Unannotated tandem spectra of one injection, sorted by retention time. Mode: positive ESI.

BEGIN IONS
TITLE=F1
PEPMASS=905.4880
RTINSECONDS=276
491.2561 100
735.3806 65
326.1750 44
227.1054 39
905.4880 36
736.3821 34
492.2592 29
245.1316 19
217.1365 17
471.2297 16
570.2983 14
740.4084 14
268.1689 14
265.1575 8
327.1790 8
199.1102 8
741.4095 7
473.2449 7
737.3847 7
387.2441 7
415.2390 7
571.3029 6
638.3250 6
641.3380 6
493.2599 5
228.1089 5
806.4179 5
472.2348 4
END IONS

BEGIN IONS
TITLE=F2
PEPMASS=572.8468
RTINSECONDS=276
229.1578 100
343.1663 23
110.0736 21
565.3163 18
230.1607 15
229.1221 13
365.1983 12
251.1539 11
201.1261 9
223.1583 7
566.3185 7
70.0679 7
456.2499 5
478.2820 5
344.1665 5
548.2924 5
428.2546 5
183.1521 5
494.2430 5
164.1214 4
244.0960 4
376.2024 3
211.1467 3
200.1414 3
353.7033 3
461.2910 3
366.2035 3
364.2363 2
END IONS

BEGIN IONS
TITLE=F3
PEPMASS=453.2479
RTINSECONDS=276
120.0828 100
217.1364 69
227.1057 63
245.1323 57
166.0888 41
199.1102 36
326.1746 19
70.0681 17
171.1148 12
246.1347 12
143.1207 11
72.0836 11
218.1404 11
268.1703 11
169.0996 10
121.0855 10
298.1788 8
280.1678 7
141.1051 7
374.1787 7
228.1086 7
103.0558 7
415.2387 7
265.1585 6
183.1145 6
200.1139 6
365.1997 6
149.0625 5
END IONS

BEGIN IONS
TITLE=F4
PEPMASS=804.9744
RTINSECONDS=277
159.0940 100
315.1500 63
412.2486 46
710.4016 43
690.3936 39
739.4263 39
739.9273 38
689.8907 38
298.1229 34
625.8629 33
355.7064 32
532.8211 32
468.7910 27
412.7490 26
626.3629 26
130.0670 23
242.1536 22
533.3221 21
740.4286 21
690.8943 20
231.1730 20
443.2081 19
341.2246 18
414.2226 18
795.4902 17
582.3438 17
711.4053 17
804.9731 17
END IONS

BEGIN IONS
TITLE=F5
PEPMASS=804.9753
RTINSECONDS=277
159.0944 100
315.1493 61
710.4026 46
412.2485 46
298.1229 34
689.8924 32
355.7068 31
739.4279 29
690.3928 28
242.1534 26
625.8615 25
739.9287 21
412.7494 21
468.7924 21
532.8213 20
231.1734 20
86.0986 20
130.0676 20
626.3628 19
101.0736 19
533.3224 18
711.4064 17
740.4302 17
204.1162 16
341.2236 15
287.1534 15
582.3443 15
443.2107 14
END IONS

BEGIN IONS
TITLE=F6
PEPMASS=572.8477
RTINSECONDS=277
229.1577 100
343.1662 26
110.0738 21
565.3175 20
230.1603 16
229.1210 16
251.1544 11
70.0675 10
201.1277 9
223.1588 8
365.1974 8
456.2502 7
566.3198 6
428.2550 5
183.1531 5
244.0975 5
344.1691 5
548.2908 5
478.2843 4
200.1433 4
494.2427 4
353.7055 3
466.2481 3
364.2392 3
164.1198 3
211.1464 3
461.2940 3
435.2060 3
END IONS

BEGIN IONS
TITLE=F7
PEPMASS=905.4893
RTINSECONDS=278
491.2569 100
735.3817 51
227.1054 51
326.1754 44
905.4903 26
492.2555 24
736.3839 23
245.1320 23
217.1358 19
583.3344 16
725.4268 15
740.4047 13
570.3055 13
244.1334 12
265.1607 11
268.1705 11
230.1173 10
471.2330 9
903.5083 9
199.1100 8
327.1800 8
296.2034 8
902.4993 8
641.3306 8
626.3558 8
473.2369 7
265.1248 7
903.0056 7
END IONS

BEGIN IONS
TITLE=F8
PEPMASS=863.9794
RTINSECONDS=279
244.1332 100
245.1353 15
147.0792 15
300.1971 14
201.1270 10
365.2242 8
337.2292 7
609.3488 5
655.3510 5
299.1401 5
776.4434 4
173.1313 4
227.1063 4
463.2625 3
130.0522 3
281.1285 3
707.3868 3
212.1072 3
412.2257 3
366.2262 2
758.4340 2
301.2004 2
656.3555 2
394.2151 2
663.3569 2
560.3154 2
END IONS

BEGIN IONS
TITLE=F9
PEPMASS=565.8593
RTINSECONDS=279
251.1546 100
364.2401 79
211.1482 49
216.1018 44
183.1533 34
217.0854 32
376.2043 27
234.1217 20
365.2435 19
324.2331 19
223.1600 18
421.2880 17
252.1566 17
166.0649 16
308.2028 14
86.0997 12
106.0523 11
336.2221 11
461.2949 10
110.0741 10
534.3735 10
279.1495 9
546.3865 9
242.1523 8
101.0726 8
377.2072 7
336.7208 6
84.0478 6
END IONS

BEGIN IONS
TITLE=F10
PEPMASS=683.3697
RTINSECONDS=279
120.0830 100
245.1907 58
147.0787 52
478.7360 44
183.1522 42
101.0730 41
229.1588 39
443.2186 38
86.0989 32
565.2420 31
472.2629 29
487.7409 28
233.1674 28
260.1636 26
479.2337 26
136.0780 25
359.1794 22
365.1921 22
547.2289 21
379.1907 21
443.7168 21
469.7332 21
211.1465 19
425.7092 18
314.1766 18
130.0537 18
249.1642 18
191.1203 18
END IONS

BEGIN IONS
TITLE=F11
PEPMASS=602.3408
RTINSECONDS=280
120.0834 100
403.1831 61
371.1958 57
406.7147 37
245.1899 33
293.1678 32
585.3273 30
371.6974 24
86.0993 23
407.2163 21
272.1396 19
101.0737 19
307.1647 18
233.1692 17
404.1848 13
121.0867 11
191.1216 10
375.1866 10
255.1130 9
586.3294 9
372.1972 9
261.1638 8
251.1243 8
386.1554 8
339.2081 8
219.1170 7
183.1523 7
132.1042 7
END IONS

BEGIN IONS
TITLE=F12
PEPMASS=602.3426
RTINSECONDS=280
120.0837 100
403.1834 59
371.1973 43
585.3285 30
293.1687 29
245.1909 29
406.7157 28
86.0996 22
272.1407 21
101.0737 20
371.6995 19
407.2163 16
233.1690 15
307.1658 13
404.1859 12
121.0869 11
375.1879 11
586.3322 10
255.1138 9
191.1216 9
183.1534 9
132.1048 8
339.2085 8
315.1843 8
202.0956 8
84.0472 8
251.1238 8
188.0976 7
END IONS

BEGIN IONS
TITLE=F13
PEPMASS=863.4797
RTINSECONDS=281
244.1340 100
245.1362 17
147.0790 16
300.1972 15
201.1271 11
365.2250 8
337.2289 8
609.3530 5
299.1408 5
173.1321 5
655.3521 5
227.1070 4
776.4424 4
463.2640 4
281.1295 4
314.1768 3
412.2276 3
212.1071 3
707.3922 3
130.0530 3
251.1551 3
366.2244 3
610.3541 3
394.2146 3
301.2008 2
183.1537 2
560.3188 2
217.1335 2
END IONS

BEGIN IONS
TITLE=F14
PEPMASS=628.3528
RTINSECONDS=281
583.3336 100
227.1056 46
229.1604 38
461.2788 38
455.2719 36
150.0628 31
171.1520 27
249.1302 26
342.1861 24
183.1532 23
584.3364 23
231.1768 20
475.2283 20
456.2778 20
447.2808 17
86.0994 17
398.7520 16
245.1331 16
472.2976 16
427.2768 16
199.1123 15
412.7492 15
326.1749 15
217.1402 15
199.1430 15
195.1188 14
555.3431 14
358.2198 13
END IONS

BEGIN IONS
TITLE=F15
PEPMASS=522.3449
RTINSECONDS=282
251.1557 100
364.2422 69
147.0800 57
130.0531 49
211.1486 41
183.1532 35
376.2060 25
166.0647 22
234.1289 21
223.1602 20
260.1660 18
365.2452 17
252.1586 15
324.2350 13
110.0746 12
86.0996 11
421.2880 11
461.2974 9
308.2029 9
261.1409 7
279.1506 7
377.2095 6
70.0685 6
178.1388 6
84.0475 5
212.1508 5
148.0830 4
319.2197 4
END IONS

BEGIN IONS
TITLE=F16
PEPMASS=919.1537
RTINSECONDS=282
392.2024 100
323.1795 67
410.2117 60
219.1389 59
621.8081 48
884.4443 47
884.9471 46
491.2713 43
516.7380 39
840.5011 38
769.3882 31
622.3104 31
885.4470 29
802.7440 28
201.1291 26
818.9204 26
670.2909 26
295.1456 24
395.2356 23
841.5075 23
120.0839 23
819.4297 22
673.3561 22
393.2025 21
212.1432 21
517.2382 20
332.2255 20
509.2849 20
END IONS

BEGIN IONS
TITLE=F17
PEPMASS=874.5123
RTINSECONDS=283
120.0839 100
244.1335 96
185.1686 70
245.1910 70
213.1642 59
197.1336 43
169.1375 42
354.2205 35
310.2202 34
524.3337 32
226.1247 29
673.0431 28
649.3628 27
86.1006 26
425.2622 24
744.0905 23
233.1709 22
649.7009 20
201.1288 20
219.1185 19
183.1536 18
673.7153 16
261.1632 16
347.1837 16
147.0800 15
101.0730 14
650.0345 14
720.4277 14
END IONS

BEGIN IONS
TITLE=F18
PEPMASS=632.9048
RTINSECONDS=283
229.1593 100
187.1118 33
110.0741 12
458.1997 10
215.1066 10
230.1634 10
571.2853 8
461.2850 7
70.0693 7
251.1564 7
344.1503 7
183.1535 6
494.2484 6
244.0965 6
223.1613 5
607.3320 5
231.1741 5
365.2021 4
211.1495 4
543.2894 4
188.1149 3
459.1993 3
447.2861 3
142.0903 3
572.2867 3
86.1000 3
466.2518 3
226.0859 2
END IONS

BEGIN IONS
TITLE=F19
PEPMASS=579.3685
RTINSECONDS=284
365.2017 100
147.0802 65
478.2884 54
130.0534 44
260.1661 29
110.0746 26
347.1906 25
211.1494 22
183.1542 21
366.2042 20
251.1561 17
393.2460 16
479.2911 16
575.3428 11
223.1604 11
86.0998 9
450.2914 9
348.1822 8
470.3077 8
393.7471 7
392.2392 7
489.2932 7
324.2356 6
421.2910 6
279.1520 5
461.2958 5
148.0833 5
200.1444 5
END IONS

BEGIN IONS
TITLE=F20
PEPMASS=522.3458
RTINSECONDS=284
251.1555 100
364.2428 72
147.0803 59
130.0528 54
211.1485 40
183.1539 34
223.1601 25
376.2064 24
166.0652 23
234.1303 19
260.1670 19
365.2469 18
110.0730 15
324.2362 15
252.1595 14
84.0472 10
308.2039 10
421.2938 10
279.1519 8
461.2960 8
377.2091 8
86.1003 8
212.1507 7
184.1572 6
261.1399 6
148.0818 6
178.1379 5
470.3064 5
END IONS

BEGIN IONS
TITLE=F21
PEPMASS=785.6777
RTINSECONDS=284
314.1784 100
217.1234 46
217.0869 24
315.1804 18
189.0914 15
110.0746 15
183.1539 14
211.1487 13
363.1862 10
171.0807 9
251.1546 7
266.1321 7
706.4073 7
218.1288 6
223.1603 6
742.3809 6
324.2369 6
296.1667 6
235.1229 6
365.2013 5
494.2449 5
195.1167 5
607.3295 5
316.1566 5
672.3368 5
70.0688 5
145.1010 5
129.0688 5
END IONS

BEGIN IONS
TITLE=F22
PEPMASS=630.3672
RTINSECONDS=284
229.1600 100
187.1122 33
110.0741 17
230.1621 16
458.1960 14
215.1067 11
223.1598 9
244.0996 8
344.1552 8
251.1569 8
70.0675 7
571.2868 7
607.3328 6
494.2469 6
188.1145 6
142.0901 4
183.1540 4
495.2537 4
466.2499 4
376.2045 4
364.2448 3
478.2839 3
226.0853 3
461.2907 3
185.1680 3
365.1991 3
526.2645 3
86.0999 3
END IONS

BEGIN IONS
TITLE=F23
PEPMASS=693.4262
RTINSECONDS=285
147.0805 100
260.1667 75
593.3163 52
130.0533 51
470.3072 50
211.1495 46
693.4350 36
565.3216 34
507.3054 31
183.1527 27
507.8067 23
343.1683 22
110.0748 20
324.2376 19
365.2020 18
456.2560 16
86.0999 16
678.4075 16
458.7777 14
563.8473 14
201.1287 14
594.3211 13
444.7840 12
229.1596 12
148.0838 12
261.1720 12
229.1248 11
471.3162 11
END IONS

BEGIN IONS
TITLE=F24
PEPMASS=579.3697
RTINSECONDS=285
365.2024 100
147.0805 65
478.2886 49
130.0536 46
110.0749 33
347.1913 25
260.1663 24
183.1544 21
211.1497 21
366.2050 21
251.1564 17
393.2462 15
479.2892 14
223.1607 12
575.3438 11
86.1002 10
489.2939 7
392.2360 7
450.2948 7
393.7488 7
348.1832 6
324.2357 6
470.3095 6
233.1460 6
200.1444 6
279.1522 5
148.0848 5
330.1635 5
END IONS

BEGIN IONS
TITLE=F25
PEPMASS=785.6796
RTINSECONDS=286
314.1789 100
217.1233 49
217.0882 31
189.0922 20
315.1811 19
183.1549 18
110.0757 15
211.1488 15
171.0814 14
461.7457 10
363.1840 10
235.1293 9
200.1430 9
70.0687 8
316.1591 8
86.0984 8
101.0743 8
227.1080 8
201.1299 7
195.1182 7
218.1312 7
129.1057 7
365.2052 7
478.2831 7
706.4031 6
742.8790 6
251.1559 6
593.3184 6
END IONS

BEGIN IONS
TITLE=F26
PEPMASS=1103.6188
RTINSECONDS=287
995.5742 100
995.0718 93
996.0745 63
529.2090 55
499.1972 41
980.5682 37
980.0661 35
400.1608 33
441.3196 32
996.5760 30
370.1501 27
981.0670 25
511.1971 21
1103.6183 19
231.1762 18
941.0596 16
1094.6104 16
941.5629 15
530.2100 15
730.9717 14
382.1503 14
986.5694 14
725.3301 13
342.1545 13
879.9881 13
211.1507 12
731.4728 12
372.1639 12
END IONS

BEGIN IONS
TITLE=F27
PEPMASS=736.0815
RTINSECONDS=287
231.1781 100
499.1959 65
529.2099 53
370.1521 52
372.1638 50
86.1005 48
400.1603 46
183.1551 39
382.1510 34
342.1550 31
511.1942 31
259.1159 30
711.4092 29
276.1072 25
725.3322 25
169.1388 24
70.0692 23
136.0802 23
695.3224 22
530.2137 22
500.2026 21
441.3203 21
289.1268 20
654.3866 20
211.1487 19
292.1383 17
501.2087 17
683.4134 16
END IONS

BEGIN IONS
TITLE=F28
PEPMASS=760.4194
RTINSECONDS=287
314.1796 100
217.1244 60
187.1127 50
183.1541 25
110.0754 23
211.1512 23
363.1874 19
215.1075 19
315.1853 17
708.3517 16
266.1321 10
296.1686 10
344.1543 10
235.1254 10
324.2361 10
159.0963 9
494.2504 9
607.3380 9
218.1267 9
251.1571 9
571.2863 8
223.1617 8
680.3488 7
565.3090 7
709.3511 7
458.1990 7
743.3888 7
188.1134 7
END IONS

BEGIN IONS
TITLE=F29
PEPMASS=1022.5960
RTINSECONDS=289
995.5795 100
995.0781 86
529.2101 71
996.0804 69
499.1985 52
441.3214 42
1022.5961 40
400.1634 40
980.5730 39
980.0720 35
370.1521 33
996.5814 30
1013.5895 30
981.0750 25
511.1997 25
1013.0881 25
730.9778 24
1014.0916 23
530.2127 23
547.2220 23
372.1665 21
231.1777 19
418.1744 19
280.1271 18
382.1530 18
880.4930 17
731.4785 17
986.5705 17
END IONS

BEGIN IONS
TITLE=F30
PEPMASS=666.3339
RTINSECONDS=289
243.1463 100
139.0441 99
157.1071 93
485.2330 80
467.2222 64
183.1229 63
159.1221 59
131.0899 54
201.1340 53
145.1056 49
129.0743 48
143.0899 47
253.1313 46
117.0739 45
225.1343 44
155.0906 43
449.2110 39
173.1389 37
197.1385 35
119.0899 34
503.2430 34
277.0805 32
137.0648 32
207.0720 31
135.0482 30
251.1519 30
207.1236 30
225.0846 29
END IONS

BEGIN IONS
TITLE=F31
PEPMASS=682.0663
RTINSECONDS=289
231.1790 100
529.2106 70
86.1009 67
499.1988 62
370.1511 58
280.1276 53
183.1553 51
289.1288 51
400.1635 50
342.1559 47
382.1536 44
372.1673 43
307.1379 38
259.1148 38
511.1994 37
211.1507 36
70.0701 35
418.1751 35
136.0801 32
276.1079 32
169.1396 30
547.2213 28
197.1348 24
292.1398 22
501.2133 21
244.1031 21
530.2095 20
654.3894 19
END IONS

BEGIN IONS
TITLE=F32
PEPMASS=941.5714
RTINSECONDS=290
941.5707 100
292.1400 72
421.1876 58
136.0812 50
181.1043 30
441.3233 23
730.9795 20
730.4033 20
825.9836 18
826.4847 17
731.4805 15
211.1523 15
169.1402 14
883.0285 14
882.5281 14
231.1791 14
615.8931 14
197.1359 14
617.3156 13
275.1128 13
422.1902 13
293.1431 12
616.3953 10
826.9868 10
258.1180 10
183.1564 9
883.5302 9
559.3500 8
END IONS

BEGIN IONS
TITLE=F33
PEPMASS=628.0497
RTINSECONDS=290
136.0813 100
292.1401 68
181.1041 52
421.1879 35
231.1791 27
169.1404 24
86.1011 23
197.1358 18
275.1129 17
183.1559 14
293.1437 13
258.1179 10
137.0845 10
264.1435 10
70.0698 8
617.3143 8
510.8226 8
422.1904 8
211.1522 8
310.2245 7
518.2428 6
118.0914 6
182.1069 6
598.8472 5
258.0862 5
404.1603 5
511.3224 5
155.0876 5
END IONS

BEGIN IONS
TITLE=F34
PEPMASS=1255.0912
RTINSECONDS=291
941.0688 100
941.5706 98
942.0720 55
292.1397 31
421.1869 30
942.5748 24
441.3240 15
136.0811 14
882.5284 12
730.9793 12
825.9850 12
1151.7367 11
730.4043 11
883.0293 10
826.4847 10
731.4817 9
181.1043 9
943.0764 8
617.3151 7
211.1529 6
422.1914 6
1152.7369 6
795.5035 5
231.1789 5
826.9888 5
615.8932 5
883.5298 5
787.4271 5
END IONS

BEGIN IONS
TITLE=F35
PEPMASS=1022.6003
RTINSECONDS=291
360.2050 100
995.5851 37
529.2114 36
995.0775 33
441.3257 32
996.0839 32
499.1992 29
263.1491 26
400.1630 24
341.1960 21
361.2062 20
653.3825 19
1022.6069 17
980.0789 16
370.1552 15
980.5756 15
547.2244 14
197.1374 14
372.1690 14
292.1405 14
730.9836 14
731.4781 13
1013.5947 13
418.1740 12
231.1785 12
324.2396 12
382.1503 12
1014.0958 12
END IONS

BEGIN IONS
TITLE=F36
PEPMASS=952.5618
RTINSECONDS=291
952.5621 100
341.1924 3
292.1412 3
902.5212 3
296.2075 3
197.1354 3
742.4728 2
263.1498 2
169.1383 2
741.9710 2
136.0801 2
638.3690 2
201.1297 2
421.1868 2
903.0290 2
326.1846 2
583.3467 2
234.1176 2
365.2084 2
933.5762 1
453.2657 1
173.1339 1
455.2875 1
478.2927 1
653.3864 1
340.1736 1
903.5287 1
183.1576 1
END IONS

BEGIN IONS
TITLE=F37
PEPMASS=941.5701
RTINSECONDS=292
941.5698 100
292.1399 99
421.1871 76
136.0809 68
181.1040 40
441.3232 31
730.9788 24
730.4030 23
231.1787 20
211.1521 20
825.9827 19
169.1400 19
197.1358 19
731.4794 18
826.4833 18
275.1125 17
422.1901 17
617.3146 17
293.1422 16
883.0289 16
258.1172 15
615.8928 15
882.5276 15
310.2244 13
183.1561 12
616.3940 11
264.1437 10
324.2400 10
END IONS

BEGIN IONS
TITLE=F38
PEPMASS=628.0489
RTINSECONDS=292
136.0811 100
292.1404 61
181.1045 48
421.1875 29
169.1395 28
231.1782 28
86.1012 23
197.1366 17
183.1560 16
275.1121 15
264.1433 11
258.1176 11
211.1516 11
293.1420 11
70.0703 9
137.0838 9
510.8199 8
422.1898 7
118.0909 7
617.3113 7
393.2383 6
241.0913 6
209.0995 6
258.0845 6
182.1066 6
230.1222 5
310.2233 5
404.1608 5
END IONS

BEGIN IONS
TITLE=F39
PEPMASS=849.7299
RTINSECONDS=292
341.1941 100
244.1379 49
365.2061 41
478.2943 22
342.1973 19
120.0858 11
395.2429 10
110.0759 9
147.0818 9
296.1712 9
347.1954 8
278.1592 8
245.1398 8
366.2082 7
251.1600 7
367.2471 7
526.2872 7
479.2957 6
377.2305 5
488.2676 4
223.1634 4
450.2951 4
688.4410 3
200.1470 3
211.1518 3
363.1887 3
794.7886 3
673.3637 3
END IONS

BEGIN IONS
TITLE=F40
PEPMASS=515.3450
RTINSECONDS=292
365.2065 100
478.2950 55
110.0760 39
183.1562 33
347.1954 31
366.2086 21
251.1595 21
211.1514 20
479.2969 17
223.1641 12
70.0697 12
489.2980 12
342.2500 12
348.1897 10
233.1472 9
392.2433 8
86.1013 8
245.1967 7
461.2997 7
450.2987 7
200.1477 6
393.2522 6
288.1796 6
462.2632 5
279.1557 5
184.1604 5
132.1075 5
252.1636 5
END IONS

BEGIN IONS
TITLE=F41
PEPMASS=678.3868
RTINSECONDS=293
227.1117 100
621.3752 72
199.1155 43
326.1832 30
622.3775 29
491.2694 28
265.1651 21
166.0933 21
550.3364 18
120.0860 18
593.3773 17
522.3392 13
359.7194 13
70.0702 12
245.1382 12
228.1143 11
217.1421 11
298.1875 10
259.1648 9
492.2727 8
360.2216 8
434.2374 8
594.3815 8
551.3387 8
533.3097 7
623.3811 7
451.2635 7
327.1860 7
END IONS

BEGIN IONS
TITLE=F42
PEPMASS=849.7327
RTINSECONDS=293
341.1949 100
244.1385 48
365.2070 40
478.2952 22
342.1983 19
120.0862 11
395.2449 10
147.0827 9
296.1729 8
251.1605 8
110.0763 8
347.1954 8
245.1399 7
366.2110 7
479.3004 7
278.1602 7
526.2899 6
367.2462 5
223.1632 5
450.2967 5
377.2328 5
211.1524 4
488.2699 4
183.1565 4
348.1833 4
195.1214 4
688.4400 3
200.1469 3
END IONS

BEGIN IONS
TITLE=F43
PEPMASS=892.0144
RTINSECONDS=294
583.3470 100
475.2394 97
725.4464 90
227.1122 86
326.1841 65
341.1957 61
230.1232 54
296.2085 47
707.4353 45
626.3743 45
726.4498 42
331.1737 38
455.2830 38
584.3467 38
197.1362 34
342.1930 31
314.1850 30
395.2805 29
199.1155 28
244.1394 27
397.2585 27
496.3307 26
298.1873 24
249.1358 23
476.2451 22
527.3019 22
245.1364 19
708.4380 18
END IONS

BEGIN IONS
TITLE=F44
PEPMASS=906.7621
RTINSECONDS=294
341.1951 100
244.1391 40
342.1994 21
593.3265 13
706.4141 11
395.2455 10
120.0867 9
147.0821 8
296.1694 8
245.1407 7
526.2899 7
278.1604 7
343.1760 6
565.3308 6
367.2473 5
488.2702 5
110.0766 5
707.4174 5
673.3615 4
195.1203 4
314.1855 4
230.1230 4
227.1109 4
456.2641 4
800.7816 4
360.2083 3
126.0605 3
217.1372 3
END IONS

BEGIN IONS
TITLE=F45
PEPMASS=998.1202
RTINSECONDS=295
998.1194 100
405.2307 54
534.2784 52
258.1194 35
249.1706 27
441.3258 25
277.1667 18
843.4960 17
136.0818 17
730.9826 16
882.5313 16
883.0341 15
535.2815 14
292.1418 14
101.0765 14
421.1903 14
406.2333 13
730.4073 12
731.4835 12
939.5786 12
211.1531 12
939.0767 11
231.1806 11
615.8979 10
506.2827 10
230.1235 9
883.5345 9
940.0791 9
END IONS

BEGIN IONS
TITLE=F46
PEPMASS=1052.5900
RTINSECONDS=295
491.2711 100
735.4019 78
1052.5890 53
736.4052 38
326.1850 35
227.1125 29
492.2738 27
806.4423 22
570.3163 17
245.1340 17
471.2440 16
562.3259 16
887.5034 13
217.1429 13
807.4459 10
318.1941 10
316.1787 9
247.1546 9
415.2522 9
534.3294 9
737.4082 8
120.0863 8
265.1660 7
888.5062 7
473.2586 7
219.1585 7
638.3475 6
788.4304 6
END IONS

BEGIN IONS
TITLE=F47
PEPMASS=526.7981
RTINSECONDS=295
120.0865 100
227.1125 53
217.1427 45
245.1389 40
219.1583 39
166.0936 30
247.1547 26
199.1169 23
169.1046 18
326.1852 14
316.1797 12
471.2432 11
374.1877 10
121.0903 10
318.1942 10
141.1096 9
415.2515 8
246.1411 8
218.1455 7
265.1655 7
70.0705 7
228.1152 6
72.0857 6
220.1616 6
300.1838 6
288.1834 6
296.1750 5
491.2705 5
END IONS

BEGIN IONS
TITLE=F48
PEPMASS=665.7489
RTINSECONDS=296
136.0818 100
249.1700 92
231.1803 62
405.2310 61
258.1194 56
86.1013 45
169.1411 41
277.1659 40
292.1414 38
534.2771 37
101.0763 29
183.1575 24
197.1364 22
230.1234 20
421.1913 19
406.2312 16
535.2805 16
211.1533 16
250.1738 15
241.0918 14
181.1043 13
510.8253 12
70.0703 12
310.2247 12
355.1752 12
240.1091 11
137.0849 10
259.1219 10
END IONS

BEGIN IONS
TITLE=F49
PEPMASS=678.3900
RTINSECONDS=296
227.1120 100
365.2092 60
244.1393 60
136.0804 59
341.1964 56
199.1165 49
621.3783 49
478.2957 34
120.0867 34
211.1546 32
110.0765 28
326.1840 27
70.0704 25
249.1682 24
593.3769 20
622.3763 20
265.1665 19
296.1746 19
278.1606 18
147.0838 18
347.1952 17
183.1593 17
491.2761 16
359.7214 16
86.1013 15
169.1408 15
298.1918 14
342.1973 14
END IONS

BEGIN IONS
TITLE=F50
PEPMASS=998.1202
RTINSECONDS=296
998.1202 100
405.2313 70
534.2781 67
258.1194 48
249.1712 40
441.3260 35
136.0816 31
277.1666 29
314.1842 25
101.0763 22
421.1902 21
211.1543 21
292.1415 20
843.4956 19
730.9839 19
882.5325 19
535.2822 18
231.1800 17
730.4086 17
406.2330 17
883.0320 16
939.0766 15
731.4851 15
197.1378 14
169.1407 14
230.1225 14
183.1574 13
324.2429 12
END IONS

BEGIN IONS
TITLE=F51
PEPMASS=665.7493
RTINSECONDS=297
136.0823 100
249.1709 71
86.1015 52
405.2303 51
231.1793 50
258.1187 48
534.2821 33
292.1410 31
277.1671 31
169.1405 29
197.1377 24
230.1223 21
421.1930 21
101.0763 21
183.1588 20
510.8212 16
211.1534 16
70.0697 13
181.1038 12
250.1747 12
240.1081 11
406.2361 11
655.3893 11
310.2273 11
338.1517 10
259.1203 9
118.0930 9
559.3535 9
END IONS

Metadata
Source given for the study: food metagenome
Mass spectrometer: maXis
Method: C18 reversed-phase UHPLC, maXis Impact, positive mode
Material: yogurt
Extract: ethanol
Data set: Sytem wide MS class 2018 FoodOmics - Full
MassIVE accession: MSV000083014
